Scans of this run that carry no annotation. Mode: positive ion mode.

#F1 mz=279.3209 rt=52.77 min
149.1246	100
219.1557	68
205.1527	50
201.1816	12
243.1362	5
225.0232	4
167.1188	4
190.9922	3
238.0859	2

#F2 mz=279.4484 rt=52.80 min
149.1172	100
219.1197	97
205.1401	41
201.0719	21
261.1847	6
243.1297	5
165.2105	5
256.1794	5
167.0231	3
215.0210	2
220.1797	2
223.1792	1

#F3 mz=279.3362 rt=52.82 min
149.1336	100
219.0832	88
205.1169	62
201.1136	16
223.0864	11
217.2107	5
261.1084	4
187.1791	3
237.9605	2
167.1163	2
191.1562	2
190.9044	1
233.2420	1
171.0861	1

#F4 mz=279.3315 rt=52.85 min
149.1099	100
219.1768	59
201.1738	21
205.1121	17
261.2714	4
243.1797	3
237.1172	2
237.9921	2
255.9919	2
222.1484	1
191.1591	1

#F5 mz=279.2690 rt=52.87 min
219.1009	100
149.1391	80
205.1366	26
201.1203	9
220.1792	4
261.1763	2
187.0854	2
204.2123	1

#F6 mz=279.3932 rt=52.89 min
149.1275	100
219.1345	88
205.1546	25
201.1368	19
257.9320	6
171.1794	5
223.2054	4
242.9046	4
261.2917	3
243.1759	3
206.1169	3
215.1796	2
167.0539	2
233.1791	1

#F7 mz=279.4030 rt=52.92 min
219.1138	100
149.1472	77
205.0737	26
201.1149	10
261.1401	10
205.2449	7
191.1464	5
167.2108	4
254.9293	4
223.2135	3
261.3290	2
220.1663	2
215.2725	2
173.1472	2
143.1477	1

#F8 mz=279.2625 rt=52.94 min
149.1295	100
219.1464	70
205.1094	33
201.2042	13
167.0546	3
223.1800	3
191.1945	3
237.1484	2
243.1254	1
159.1170	1
151.1483	1

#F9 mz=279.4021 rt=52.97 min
219.1139	100
149.1221	85
205.1439	69
201.2339	13
223.2101	11
201.0011	10
255.0234	6
261.1833	6
165.0243	5
215.0844	4
115.1480	4
175.1201	3
233.2733	2
238.9284	1

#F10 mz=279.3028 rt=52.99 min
149.1155	100
219.1258	94
205.1544	51
201.1588	12
261.0550	9
183.0546	4
243.2634	4
223.0761	3
191.0555	3
173.1186	3
167.1677	2
217.1482	2
159.1788	1

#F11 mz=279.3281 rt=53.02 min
149.1066	100
219.1407	84
205.1339	34
201.1153	12
187.1794	6
243.1516	4
192.2417	3
261.2612	3
256.0544	2
242.1796	2
262.3044	2
159.0854	2
174.0551	2
215.1159	1
202.1157	1

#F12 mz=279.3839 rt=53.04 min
219.1093	100
149.1188	94
205.0984	41
201.1484	13
261.1360	9
223.1759	6
203.2420	6
107.1479	3
255.9918	2
197.1484	1

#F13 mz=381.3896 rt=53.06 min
243.1697	100
261.1816	77
215.1940	64
197.1901	56
225.1333	38
181.1640	33
199.2115	25
275.2093	24
279.1302	24
187.1545	15
169.1875	14
201.2244	12
257.2391	11
149.1674	11
233.1966	9
161.1570	7
151.1623	7
179.1863	7

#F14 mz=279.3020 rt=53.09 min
149.1176	100
219.1467	79
205.0622	54
201.1593	17
243.0912	4
161.0856	4
167.0193	3
223.1171	3
261.2622	3
233.1480	3
215.2248	2
247.3046	2
165.1790	1

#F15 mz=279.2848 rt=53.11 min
149.1113	100
219.1105	85
205.0933	52
201.1449	16
261.2237	12
243.1762	7
190.0859	6
135.1795	3
173.1477	3
256.0540	2

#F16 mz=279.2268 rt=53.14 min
149.1224	100
219.1443	57
205.1011	39
201.1165	20
224.9447	4
205.2220	4
166.1794	4
223.2727	1

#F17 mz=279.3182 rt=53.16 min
149.1395	100
219.1155	78
205.1805	40
201.1273	16
261.2734	6
191.0691	3
250.1165	3
172.1167	2
223.2112	2

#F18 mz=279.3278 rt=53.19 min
219.1095	100
149.1100	96
205.1393	39
201.1061	10
243.1483	7
215.1795	5
147.1478	2
261.2949	2
257.9934	2
191.0539	1

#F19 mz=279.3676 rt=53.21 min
149.1119	100
219.1449	81
204.9938	34
205.1963	14
201.1220	13
167.0232	6
223.2101	5
163.2101	2
237.1187	2
201.2281	2
195.1794	2
261.0892	1

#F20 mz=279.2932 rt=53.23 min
149.1149	100
219.1565	100
205.1072	35
201.1135	19
261.2053	10
187.2105	5
220.1169	4
143.0854	3
250.9603	2
221.2419	2
191.0886	2
223.0542	1
250.2723	1

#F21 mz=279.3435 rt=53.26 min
219.1528	100
149.1104	84
205.1467	45
191.2115	8
167.1795	6
236.1797	3
200.9861	3
169.0858	3
215.0543	3
197.0859	2
255.9302	2
203.0852	2
261.2408	1
223.1544	1

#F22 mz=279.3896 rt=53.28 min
149.1331	100
219.1248	68
205.1495	34
201.2106	5
243.1170	3
167.2102	3
223.1960	2
162.0544	1
215.2422	1
197.1470	1
139.1158	1

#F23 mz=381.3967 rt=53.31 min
261.1802	100
243.1866	75
215.1887	73
197.2061	70
225.1754	39
181.1523	30
275.2237	29
201.1656	22
187.1844	19
199.2114	19
233.1921	19
179.2035	15
279.2169	15
247.1512	15
293.1173	14
219.1777	11
157.1932	11
169.1968	11

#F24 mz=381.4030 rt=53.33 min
243.1385	100
261.2122	81
215.1850	50
181.1816	36
275.2172	33
197.1854	32
225.1666	32
173.1572	27
169.1437	25
201.1315	23
199.1848	23
293.2354	22
187.2204	17
247.1782	13
221.1740	11
257.1814	11
121.1263	9
349.1801	9

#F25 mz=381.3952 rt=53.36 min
243.1643	100
261.1921	72
215.1427	58
275.2266	41
181.1659	32
197.2081	26
225.1788	25
199.1656	21
201.0977	18
247.2143	14
173.2066	13
171.2112	12
187.1773	12
179.2145	12
161.0735	11
293.2197	11
279.1546	11
169.1607	10

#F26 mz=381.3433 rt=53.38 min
243.1849	100
215.1653	84
261.1873	75
275.2138	43
225.1899	31
187.2115	28
181.1768	27
161.2075	19
173.2162	15
247.2463	15
293.1819	14
199.2157	13
197.1522	13
169.1921	11
201.2345	11
221.1318	10
279.2213	10
163.1827	8

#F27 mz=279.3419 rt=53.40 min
219.1139	100
149.1437	89
205.1602	43
201.1740	17
261.2609	12
223.2112	6
189.1796	4
171.0858	3
209.1168	2
167.1783	1

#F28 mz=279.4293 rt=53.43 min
219.0944	100
149.1059	97
205.1152	37
201.1013	17
217.2107	6
261.2769	5
179.0545	5
157.1803	4
191.1491	4
150.0229	3
225.1435	3
169.1791	3
173.1795	3
239.1483	2
197.1574	2
203.1167	2
189.0855	1
143.1830	1

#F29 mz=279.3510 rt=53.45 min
149.1372	100
219.1133	63
205.1791	33
201.1669	13
261.1367	4
167.1583	3
243.1481	2
233.2733	2
223.1167	2
215.1795	2
145.1794	2

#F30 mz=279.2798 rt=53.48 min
149.1489	100
219.1086	86
205.0797	43
201.0559	15
197.1480	7
223.0545	6
243.2766	4
159.0858	4
235.2733	3
209.1481	3
261.2421	2
221.9619	2
217.2106	2
211.0550	1
247.1794	1

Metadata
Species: Tithonia diversifolia
Method: positive mode, ion trap
Extract: methanol:water 7:3
Material: leaves
Study: C.lacinia e T. diversifolia
Keywords: LC-MS, Chlosyne lacinia, Tithonia diversifolia
